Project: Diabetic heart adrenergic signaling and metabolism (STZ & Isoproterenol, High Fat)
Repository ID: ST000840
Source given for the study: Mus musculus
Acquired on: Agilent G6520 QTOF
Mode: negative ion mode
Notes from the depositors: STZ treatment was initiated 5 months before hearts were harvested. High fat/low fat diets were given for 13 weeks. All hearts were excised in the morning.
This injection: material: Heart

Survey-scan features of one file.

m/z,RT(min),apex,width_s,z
192.989,19.09,6.9e3,8,-
365.003,19.09,5.7e3,7,-
429.020,19.09,4.9e3,7,1
290.942,19.09,1.9e3,10,-
171.007,19.11,1.7e5,9,1
343.021,19.11,4.7e4,8,1
326.962,19.11,1.4e4,12,1
248.984,19.11,7.1e3,9,1
371.015,19.11,5.4e3,10,-
366.968,19.11,5.0e3,5,-
978.145,19.11,4.5e3,9,1
404.944,19.11,2.5e3,15,1
426.942,19.11,1.8e3,12,-
212.963,19.12,7.9e3,11,1
207.014,19.14,9.9e3,17,1
453.017,19.14,4.0e3,5,-
386.935,19.14,2.9e3,5,-
431.037,19.16,2.4e4,8,1
489.042,19.16,1.0e4,11,1
387.970,19.16,2.8e3,16,-
437.064,19.16,1.8e3,5,-
388.967,19.17,9.5e3,16,-
461.046,19.17,7.8e3,7,1
310.990,19.17,6.1e3,17,1
528.055,19.17,4.4e3,13,-
255.089,19.17,3.8e3,12,-
103.005,19.17,3.7e3,19,-
454.982,19.17,2.3e3,8,-
59.015,19.17,1.6e3,20,-
806.126,19.19,3.0e4,15,1
207.016,19.19,9.7e3,17,-
822.103,19.19,3.4e3,13,1
541.036,19.19,3.2e3,11,-
207.069,19.19,2.6e3,173,-
466.944,19.19,2.0e3,21,-
282.969,19.19,1.8e3,13,-
392.573,19.19,1.6e3,12,-
784.151,19.21,3.7e5,13,1
259.023,19.21,1.4e5,14,1
519.053,19.21,1.8e4,10,1
